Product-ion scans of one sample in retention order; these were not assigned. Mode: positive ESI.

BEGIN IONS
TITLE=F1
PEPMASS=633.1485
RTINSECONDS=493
147.0740 24
149.0421 21
167.0542 21
223.0613 67
226.0473 33
268.9970 39
281.0530 29
282.0052 22
282.0625 23
283.0479 56
285.0061 31
285.0522 28
286.9977 33
300.0659 35
329.2386 30
343.0088 35
355.0750 37
357.0668 38
359.0546 29
360.0651 35
374.1177 21
633.1462 999
END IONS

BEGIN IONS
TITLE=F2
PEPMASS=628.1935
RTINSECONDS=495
167.0558 114
207.0305 102
223.0629 610
224.0647 118
225.0420 402
266.9980 304
268.0002 56
281.0505 298
285.0070 441
286.0090 77
287.0084 63
299.0614 474
300.0634 82
301.0573 78
341.0182 158
342.0139 65
355.0688 999
356.0687 327
357.0677 224
359.0260 233
371.0997 147
429.0824 81
END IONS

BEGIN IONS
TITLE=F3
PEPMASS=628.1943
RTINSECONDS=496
149.0438 66
207.0320 92
223.0617 588
224.0620 85
225.0424 249
226.0407 76
266.9970 360
267.9954 102
281.0484 236
285.0092 355
286.0134 74
299.0593 498
300.0585 133
301.0558 108
341.0195 157
355.0660 999
356.0677 279
357.0636 118
359.0273 162
360.0254 56
371.1044 69
429.0876 51
END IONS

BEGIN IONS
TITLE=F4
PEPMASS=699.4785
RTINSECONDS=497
115.0757 68
117.0930 91
166.0855 57
247.8836 55
281.1486 59
312.2655 54
333.0116 56
337.1108 53
349.2757 112
357.2124 68
365.9561 69
389.2515 121
410.7693 56
429.3362 64
459.2365 55
505.3728 54
531.6666 56
542.9814 59
696.5652 125
697.0772 68
697.4101 98
699.4739 999
END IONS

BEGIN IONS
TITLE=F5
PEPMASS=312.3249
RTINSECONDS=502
102.0939 71
154.1011 73
175.9351 111
198.0338 56
209.1152 75
223.9571 66
225.0318 71
268.2967 51
273.8811 64
284.2917 49
310.3095 123
312.3272 999
END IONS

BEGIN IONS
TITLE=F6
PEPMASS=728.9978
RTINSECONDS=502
143.0807 97
175.9510 153
184.0707 330
245.0061 159
288.1663 110
291.9479 105
294.9732 121
306.1735 144
312.9375 153
324.1811 110
342.8315 101
344.0281 149
366.1900 127
400.7368 120
447.7104 131
474.7872 123
496.3365 103
532.3536 125
560.3821 166
631.5303 162
713.2880 99
728.9991 999
END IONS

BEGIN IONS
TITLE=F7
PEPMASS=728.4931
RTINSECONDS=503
184.0764 87
242.8435 65
261.2541 77
272.0292 61
305.0032 69
306.1611 65
323.2254 67
380.2277 94
388.2462 63
447.2722 86
466.7179 88
469.2608 145
472.3276 94
505.3388 71
589.5170 100
619.2485 90
672.8532 90
679.5002 74
689.3966 105
726.5062 80
726.6064 68
728.4897 999
END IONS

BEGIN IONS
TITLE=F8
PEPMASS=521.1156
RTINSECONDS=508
137.1158 39
170.0595 44
207.0320 490
208.0344 63
223.0638 392
224.0614 149
225.0431 765
226.0432 279
227.0395 100
265.0218 78
281.0505 384
282.0581 104
283.0535 108
283.1413 41
299.0607 999
300.0609 277
301.0562 77
306.1279 40
361.1918 167
362.1991 71
373.1281 33
417.2537 44
END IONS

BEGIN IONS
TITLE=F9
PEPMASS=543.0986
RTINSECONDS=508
145.0987 89
149.0642 74
150.9627 43
209.1156 66
256.2527 72
283.0274 70
316.8722 56
495.3407 61
517.2184 56
540.5305 66
543.1000 999
END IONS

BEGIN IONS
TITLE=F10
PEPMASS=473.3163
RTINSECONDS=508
121.0029 93
124.9962 82
229.0989 127
249.0735 236
250.0739 66
301.1571 71
301.7035 59
305.1294 623
306.1308 199
313.3347 101
361.1465 62
361.1915 999
362.1912 218
363.1782 66
413.2679 78
413.8047 71
417.2579 282
418.2596 70
436.2185 72
456.1136 62
471.3138 76
473.3171 75
END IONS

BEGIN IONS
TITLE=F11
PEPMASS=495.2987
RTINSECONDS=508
140.0613 88
167.9881 114
240.8331 73
269.0353 68
270.9577 41
281.9447 27
302.0781 76
312.8293 41
335.1451 62
340.1447 56
372.8000 50
436.0571 73
442.7943 55
453.3382 41
459.8057 64
491.6954 59
492.4475 46
493.2392 51
495.2975 999
END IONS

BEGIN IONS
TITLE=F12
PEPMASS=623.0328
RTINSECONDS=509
267.9426 57
269.9342 65
289.9425 67
290.9259 69
292.9273 48
309.9555 51
329.9575 61
331.9562 176
333.9503 53
351.9581 61
373.9594 69
393.9706 212
413.9748 139
415.9734 121
455.9901 229
475.9934 223
477.9864 393
540.0060 911
541.0057 111
558.0123 338
559.0179 57
623.0306 999
END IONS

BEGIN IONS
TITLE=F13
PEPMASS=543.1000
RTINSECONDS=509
162.9007 112
186.8806 74
207.0304 99
227.0383 117
252.8775 49
276.1593 59
281.1158 65
284.8226 76
299.0546 85
300.0650 50
301.0462 114
314.1595 91
403.2354 68
446.4176 69
460.0536 46
533.4576 38
540.5229 58
541.4142 83
543.0964 999
END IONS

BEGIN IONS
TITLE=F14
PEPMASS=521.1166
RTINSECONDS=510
147.0608 71
149.0445 156
167.0560 147
207.0317 278
221.0833 61
223.0633 626
225.0431 852
226.0426 150
227.0378 92
281.0509 672
282.0546 162
283.0459 60
285.0053 60
299.0623 999
300.0638 232
301.0600 147
326.9660 92
344.9844 51
359.0269 63
402.9726 58
415.0363 60
416.0381 61
END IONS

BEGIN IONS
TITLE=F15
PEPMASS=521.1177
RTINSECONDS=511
147.0639 110
149.0431 104
167.0523 146
207.0303 380
208.0337 100
223.0626 518
224.0659 219
225.0419 999
226.0448 267
227.0364 97
239.0972 90
281.0519 664
282.0499 218
283.0429 86
299.0600 741
300.0621 263
301.0568 63
326.9755 85
415.0291 65
416.0315 91
418.9890 58
421.0005 55
END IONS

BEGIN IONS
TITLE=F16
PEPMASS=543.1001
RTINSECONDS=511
146.9102 20
150.0524 14
184.8928 23
225.0384 11
226.0380 39
239.0961 17
245.0470 11
247.8177 9
249.8323 12
282.0528 10
283.0467 11
299.0524 14
301.0462 17
302.0587 16
331.7249 9
400.1785 12
402.9872 6
429.2253 10
439.3678 10
541.2300 14
541.4091 18
543.1000 999
END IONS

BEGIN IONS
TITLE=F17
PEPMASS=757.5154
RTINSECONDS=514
101.0963 152
131.0400 161
170.9657 156
176.1348 101
184.1136 117
205.1274 169
206.1345 165
206.8989 130
284.8064 115
291.2232 154
298.2083 152
302.7851 105
302.9548 185
352.1414 131
392.7549 130
399.0536 110
447.2933 248
518.4873 104
592.1199 130
640.4596 99
658.4159 118
757.5206 999
END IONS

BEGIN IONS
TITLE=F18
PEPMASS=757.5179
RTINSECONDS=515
140.9635 89
184.0717 90
209.1156 102
233.1731 176
291.1850 107
377.2621 62
389.2557 70
394.0252 89
444.9847 78
447.3038 71
464.9338 75
471.0793 66
472.7711 127
490.8968 97
498.1180 69
503.3304 75
620.9945 66
621.3917 78
665.1320 73
750.0399 76
753.6384 70
757.5195 999
END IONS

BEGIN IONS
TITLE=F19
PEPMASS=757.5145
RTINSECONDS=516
157.1252 58
162.8999 54
175.1298 54
178.9674 75
184.0721 135
196.9556 55
240.9231 59
253.0240 53
274.1831 74
278.1395 68
311.2533 64
362.9966 67
378.8233 54
444.1011 59
447.2912 63
563.3686 64
617.5759 84
619.3975 86
669.5135 55
683.4758 54
729.4891 69
757.5237 999
END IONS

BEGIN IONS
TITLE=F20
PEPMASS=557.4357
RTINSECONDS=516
162.9049 127
172.1229 155
246.8313 80
256.0017 140
258.8333 70
266.8621 111
282.8112 72
283.0426 99
284.8146 42
302.0568 215
314.2080 134
333.0074 80
346.7879 65
414.9753 85
431.1768 108
555.2945 143
557.4346 999
END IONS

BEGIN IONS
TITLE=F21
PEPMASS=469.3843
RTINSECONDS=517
190.1056 79
256.1367 78
284.8121 82
294.3328 107
309.1298 79
314.7917 62
315.2686 66
368.2560 47
377.9870 41
431.5057 23
450.8161 38
469.3871 999
END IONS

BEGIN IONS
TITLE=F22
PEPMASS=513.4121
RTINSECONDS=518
151.0258 120
213.1111 92
315.2758 81
371.2163 64
390.8041 78
410.8000 59
458.3464 71
510.1833 79
513.4119 999
END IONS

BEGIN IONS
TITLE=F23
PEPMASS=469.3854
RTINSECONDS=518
111.1147 84
145.1052 78
287.9629 79
294.3138 85
347.0926 54
469.3899 999
END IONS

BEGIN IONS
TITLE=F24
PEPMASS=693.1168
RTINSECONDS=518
132.9942 83
148.0011 316
149.1360 134
182.0858 189
182.1614 123
184.0751 102
188.9096 205
190.9059 265
191.1410 123
219.2102 130
243.2111 118
301.0779 118
317.2096 161
405.9899 132
412.2170 95
412.2411 106
435.3035 73
507.0951 200
617.1974 108
621.8888 88
691.4641 200
693.1178 999
END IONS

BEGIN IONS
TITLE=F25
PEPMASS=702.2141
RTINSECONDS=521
149.0426 159
167.0542 100
207.0314 115
223.0625 612
224.0641 126
225.0436 230
266.9988 254
281.0483 312
285.0081 357
286.0113 97
297.0791 104
299.0616 574
300.0630 151
341.0158 271
355.0683 999
356.0686 320
357.0647 208
359.0282 369
360.0289 151
361.0244 96
371.0961 122
429.0942 222
END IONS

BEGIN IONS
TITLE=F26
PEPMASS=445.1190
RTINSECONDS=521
147.0467 147
147.0655 335
149.0415 296
150.0448 141
167.0583 472
169.0358 199
184.8949 300
192.0010 134
207.0325 734
225.0392 385
225.9099 153
227.0263 209
299.0625 192
341.0154 999
342.0031 155
343.0121 509
343.9993 178
344.9841 163
359.0253 825
360.0274 298
361.0196 207
415.2829 159
END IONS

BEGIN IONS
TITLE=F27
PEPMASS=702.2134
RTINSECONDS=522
167.0491 153
207.0283 84
223.0610 387
225.0393 236
266.9993 138
281.0534 166
285.0058 244
286.0069 180
287.0091 62
299.0590 299
300.0555 91
341.0121 273
342.0217 96
355.0677 999
356.0662 149
357.0688 132
359.0257 254
360.0305 68
371.1041 159
429.0903 96
430.0954 133
445.1221 65
END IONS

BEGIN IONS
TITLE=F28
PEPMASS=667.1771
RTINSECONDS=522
147.0621 126
149.0447 174
167.0500 219
207.0289 186
225.0418 627
227.0376 132
239.0936 161
266.9964 163
281.0515 161
285.0109 250
286.0157 130
299.0658 209
341.0156 519
343.0127 220
355.0709 371
356.0607 122
359.0282 999
360.0249 183
361.0226 211
401.9789 130
429.0880 216
622.0287 169
END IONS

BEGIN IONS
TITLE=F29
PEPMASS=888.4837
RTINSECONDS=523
104.1105 311
121.1007 155
146.9827 121
190.9000 212
220.8930 120
283.0531 130
284.8194 169
305.9819 999
306.0220 191
307.9923 128
368.2592 123
445.2701 160
485.1794 321
495.2018 120
504.3632 201
589.2644 143
649.2408 142
727.4808 169
743.4664 176
748.4263 160
786.5639 142
888.4719 270
END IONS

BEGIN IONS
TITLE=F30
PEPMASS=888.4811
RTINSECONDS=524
215.0486 80
286.9804 109
305.9808 999
306.9748 78
324.0857 81
331.2768 91
355.1327 74
363.1000 76
384.7615 108
440.2304 73
444.1628 81
489.9653 97
509.1917 72
513.2078 81
515.1350 81
573.2833 74
588.2776 90
589.2786 101
661.5246 77
685.5454 95
728.5005 79
870.4778 78
END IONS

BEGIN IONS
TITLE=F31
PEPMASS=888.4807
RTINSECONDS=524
102.0897 124
104.1046 180
288.9857 129
289.9834 102
290.9737 93
301.0188 91
303.9834 90
305.9836 999
306.9901 277
343.2810 112
485.1769 109
491.1900 100
502.3286 110
511.1852 110
520.9616 98
583.5015 110
613.3560 102
633.4000 149
743.4513 92
787.5456 142
885.5980 125
888.4812 462
END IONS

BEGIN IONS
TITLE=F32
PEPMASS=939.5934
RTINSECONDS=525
146.9888 41
198.8609 60
232.9405 33
284.8121 35
299.1622 43
317.0676 34
323.1445 38
368.7870 36
399.3203 31
433.1070 37
434.2318 32
444.0579 45
455.1558 40
471.2262 37
473.2495 53
638.3159 33
661.4182 77
669.4821 54
785.5165 39
924.6747 35
937.6183 51
939.5979 999
END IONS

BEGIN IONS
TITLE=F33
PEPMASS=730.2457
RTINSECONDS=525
107.9705 141
169.8925 120
184.0725 274
208.1787 88
209.0581 107
234.2360 157
251.9316 92
267.0071 115
282.0502 104
300.0647 91
349.1774 99
387.9851 133
450.2229 118
490.9807 107
611.9750 91
623.0682 97
647.4423 182
675.4584 186
727.4694 352
727.9737 999
728.4589 518
728.5818 167
END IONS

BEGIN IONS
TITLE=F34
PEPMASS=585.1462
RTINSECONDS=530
117.9865 151
164.9555 101
190.1161 96
192.1387 136
198.9746 103
291.0254 101
300.0805 111
314.9475 111
343.0078 108
367.0554 108
413.9762 112
445.3519 101
520.2643 191
543.1002 891
543.2491 96
544.0577 149
544.0938 562
545.0873 129
545.1246 138
558.0109 108
582.4126 188
585.1528 999
END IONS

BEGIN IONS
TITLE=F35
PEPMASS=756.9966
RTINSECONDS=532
128.0157 177
190.9064 230
201.1152 262
207.1089 257
221.0814 158
250.0156 201
265.0704 201
285.8097 206
325.1131 171
340.7710 163
356.9614 182
437.0891 236
438.9029 225
441.0702 212
562.8233 185
583.4800 193
587.2964 214
721.5759 166
727.9586 220
754.3688 161
754.5734 150
756.9878 999
END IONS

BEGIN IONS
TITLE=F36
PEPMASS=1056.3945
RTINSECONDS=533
146.9099 199
268.1605 138
269.8592 230
284.8220 138
305.9804 999
326.1628 117
344.9033 136
354.9724 167
471.0279 123
485.1629 117
513.1000 162
519.3059 121
551.0737 129
560.2556 123
572.2695 160
584.4857 117
588.2241 156
693.2527 119
743.4531 138
786.5162 117
888.4880 522
889.3728 119
END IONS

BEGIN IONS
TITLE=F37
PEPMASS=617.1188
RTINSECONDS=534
168.9961 18
196.0534 17
223.0662 21
225.0432 33
245.0650 16
250.9124 15
268.0038 20
274.1799 15
282.0389 24
298.0762 17
299.0583 50
300.0552 35
301.0537 20
302.0696 18
351.9473 16
354.9330 15
357.0714 20
457.9823 19
539.9559 17
540.0294 31
577.2850 16
617.1182 999
END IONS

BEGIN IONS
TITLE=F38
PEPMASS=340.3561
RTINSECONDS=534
111.1151 40
130.1254 54
139.1122 94
144.1381 57
158.1969 69
186.1782 33
200.1965 47
212.1940 45
257.2616 50
274.9295 41
338.3389 127
340.3532 999
END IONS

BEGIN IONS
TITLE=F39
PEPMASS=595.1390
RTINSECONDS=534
124.0881 44
207.0294 83
209.0358 62
223.0625 212
224.0644 113
225.0408 379
226.0417 68
228.0258 49
266.9950 163
268.9852 63
281.0496 545
282.0497 166
283.0360 95
285.0092 279
286.0139 56
299.0617 999
300.0621 241
301.0620 175
346.9677 44
355.0673 521
356.0762 135
357.0691 96
END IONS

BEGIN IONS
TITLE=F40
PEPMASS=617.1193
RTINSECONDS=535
118.0680 11
223.0639 53
225.0507 21
228.0407 19
268.9949 21
282.0456 17
283.0429 15
283.0871 12
285.0060 13
286.0083 10
299.0529 16
300.0686 16
301.0495 29
311.9696 12
355.0743 14
356.0753 28
357.0682 28
358.0817 16
360.0215 11
402.9988 15
456.0082 11
617.1188 999
END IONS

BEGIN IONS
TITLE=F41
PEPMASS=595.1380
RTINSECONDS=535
207.0272 157
223.0620 504
224.0619 77
225.0397 418
227.0409 98
266.9976 196
268.9791 54
281.0494 766
282.0518 178
283.0496 196
285.0090 234
286.0115 54
287.0120 50
297.0814 78
299.0592 999
300.0588 338
301.0511 118
340.0387 69
355.0674 765
356.0712 196
357.0309 49
357.0714 152
END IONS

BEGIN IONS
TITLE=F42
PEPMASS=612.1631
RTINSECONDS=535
207.0304 145
223.0616 772
224.0634 223
225.0418 726
226.0398 150
241.1350 75
266.9961 165
281.0490 887
282.0540 108
283.0421 126
285.0067 194
286.0056 111
297.0793 249
299.0561 999
300.0602 237
301.0460 90
303.0135 126
355.0675 764
356.0680 310
357.0641 224
358.0665 76
408.0161 85
END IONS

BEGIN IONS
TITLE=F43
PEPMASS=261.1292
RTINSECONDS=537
117.0675 80
134.0653 114
149.0746 127
165.0302 136
185.0474 116
200.1380 57
234.0830 102
259.0977 32
261.1307 999
END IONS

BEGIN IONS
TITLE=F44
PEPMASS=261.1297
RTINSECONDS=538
119.0686 66
164.1074 70
202.8701 93
204.8756 34
217.1846 112
243.8842 102
261.1304 999
END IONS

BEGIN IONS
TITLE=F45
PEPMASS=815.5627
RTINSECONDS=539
157.1011 230
184.0693 423
193.0772 150
219.9045 113
274.8304 148
320.1084 169
368.9911 133
372.0956 110
414.9782 115
433.1877 113
434.2350 123
457.3967 113
480.3011 150
500.2466 142
505.3226 190
506.8128 113
551.0990 113
585.2387 104
589.4690 113
646.7859 102
730.6832 173
815.5678 999
END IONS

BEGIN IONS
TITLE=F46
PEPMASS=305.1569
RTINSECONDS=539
214.9858 152
227.8996 126
263.1918 53
288.1217 138
305.1609 999
END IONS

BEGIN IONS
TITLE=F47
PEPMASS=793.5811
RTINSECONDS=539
117.1187 163
151.1024 160
159.0974 134
184.0741 999
190.9066 312
191.9005 199
233.1831 100
284.8173 233
309.2231 112
316.1574 118
355.0684 130
356.8696 87
365.1324 135
393.0751 112
399.1785 94
402.7912 82
469.2352 91
513.1047 85
625.3314 87
626.9537 117
731.4804 112
750.0135 96
END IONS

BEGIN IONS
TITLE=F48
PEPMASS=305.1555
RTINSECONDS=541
247.0690 90
247.1349 151
280.8479 94
305.1582 999
END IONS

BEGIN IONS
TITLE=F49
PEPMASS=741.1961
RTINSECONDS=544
147.0667 127
149.0442 380
167.0544 311
221.0822 165
225.0431 309
239.0957 388
281.0506 651
282.0469 170
283.0504 125
299.0610 999
300.0615 363
301.0598 171
341.0161 289
342.0222 142
344.9777 172
355.0728 267
359.0281 520
360.0344 197
415.0375 312
416.0418 202
417.0414 114
429.0853 120
END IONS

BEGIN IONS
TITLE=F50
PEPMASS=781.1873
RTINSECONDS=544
196.0706 40
223.0661 42
285.0127 50
286.0056 45
287.0070 43
297.0793 27
299.0642 32
299.0739 38
341.0145 30
343.0138 31
355.0696 76
356.0663 150
356.0998 26
357.0616 72
358.0608 34
360.0229 31
360.0659 27
361.0260 37
371.0960 43
373.0965 51
432.0873 31
781.1821 999
END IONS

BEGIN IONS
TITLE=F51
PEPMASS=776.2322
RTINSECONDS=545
223.0604 314
224.0610 59
225.0413 83
266.9981 162
281.0496 289
282.0526 59
285.0097 255
297.0834 92
299.0601 374
300.0598 177
301.0627 59
341.0131 233
355.0678 999
356.0674 293
357.0647 198
359.0272 292
360.0253 89
371.1011 223
372.1052 90
373.0878 94
429.0848 260
430.0894 96
END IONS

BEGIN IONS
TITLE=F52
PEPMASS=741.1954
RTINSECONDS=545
147.0629 167
149.0443 467
167.0556 454
168.0573 101
169.0511 134
221.0820 312
225.0425 293
239.0928 316
281.0495 705
282.0505 192
283.0475 128
285.0105 106
299.0608 999
300.0612 365
301.0609 122
326.9655 172
341.0135 467
344.9756 197
355.0709 154
359.0292 566
360.0299 213
415.0385 161
END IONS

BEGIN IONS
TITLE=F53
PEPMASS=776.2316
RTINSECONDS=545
167.0600 215
223.0631 240
225.0396 179
266.9954 144
281.0480 397
282.0515 115
285.0061 427
287.0143 115
297.0819 144
299.0589 509
301.0592 125
341.0144 237
355.0697 999
356.0667 505
357.0773 184
359.0279 273
360.0278 147
371.1047 210
372.0970 126
373.0895 115
429.0974 247
445.1062 119
END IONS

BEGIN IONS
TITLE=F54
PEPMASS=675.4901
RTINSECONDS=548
147.1272 99
156.0279 60
174.1103 133
194.1327 73
225.0538 95
346.2173 85
357.0642 68
376.9709 67
378.2362 72
435.2780 147
436.2853 99
473.1241 72
509.3234 123
534.4564 99
542.4448 84
588.4662 116
590.4749 88
633.3241 73
642.5426 65
648.8333 79
657.4724 100
675.4872 999
END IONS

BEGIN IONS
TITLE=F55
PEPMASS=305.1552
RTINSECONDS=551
159.0462 134
245.8926 147
253.9313 47
303.0425 138
305.1566 999
END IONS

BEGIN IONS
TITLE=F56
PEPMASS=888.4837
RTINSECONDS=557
159.0980 128
162.9034 113
187.0078 118
201.1394 118
239.1066 165
289.9850 334
303.9814 215
305.9756 999
307.9730 113
356.2802 132
359.0483 132
368.0143 149
439.1563 129
466.1864 157
583.5388 111
589.2753 255
621.4813 136
652.4969 121
675.0126 124
735.3200 118
786.5587 152
888.4750 376
END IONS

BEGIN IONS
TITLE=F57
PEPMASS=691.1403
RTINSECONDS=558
126.0189 65
223.0608 54
224.0628 54
225.0571 44
226.0630 50
227.0383 43
238.2338 54
239.0939 39
267.9950 39
269.2843 39
282.0505 42
283.0502 44
287.0028 46
299.0463 44
300.0628 62
326.3075 42
331.1066 48
355.0597 58
356.0656 39
357.0722 69
689.4404 47
691.1377 999
END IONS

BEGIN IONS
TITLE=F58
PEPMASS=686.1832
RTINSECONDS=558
169.0414 91
223.0631 584
224.0573 140
225.0453 373
267.0005 125
281.0502 499
282.0475 142
283.0497 98
285.0062 337
297.0805 186
298.0990 112
299.0567 697
300.0656 295
301.0540 170
355.0683 999
356.0679 307
357.0654 123
359.0257 333
360.0346 135
371.1000 167
429.0865 294
430.0778 102
END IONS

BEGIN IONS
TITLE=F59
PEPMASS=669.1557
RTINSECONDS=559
137.0041 113
149.0460 219
167.0517 147
176.0624 100
207.0288 146
223.0729 154
266.9973 556
267.9816 132
281.0522 290
282.0506 127
285.0071 422
286.0199 100
287.0065 179
299.0611 760
300.0655 139
341.0222 96
355.0689 999
356.0703 491
357.0634 235
359.0298 144
371.0994 206
429.0831 130
END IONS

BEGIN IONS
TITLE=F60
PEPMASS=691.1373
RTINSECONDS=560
98.9771 35
190.9010 138
223.0721 37
225.0436 70
226.0428 32
231.0186 32
267.9999 44
270.9946 30
281.0519 85
282.0411 29
283.0494 62
300.0634 30
341.0257 30
355.0597 28
356.0427 29
356.0729 63
356.1824 32
357.0710 105
359.0993 28
362.2427 31
384.1630 30
691.1381 999
END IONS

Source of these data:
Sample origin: Oculina patagonica
MS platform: maXis
Study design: Oculina patagonica corals and the pathogens Vibrio mediterranei and Vibrio coralliilyticus were studied alone and together, in petri-dish cultures and in coral experiments at 20 and 28 °C. Corals were uninfected, infected, or exposed to vibrios enclosed in dialysis membranes. The aim was to see how Vibrio competition changes coral metabolomes.
Material: coral tissue
Method: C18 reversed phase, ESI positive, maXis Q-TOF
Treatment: V. mediterranei alone in membrane
Setting: 28 °C
Project: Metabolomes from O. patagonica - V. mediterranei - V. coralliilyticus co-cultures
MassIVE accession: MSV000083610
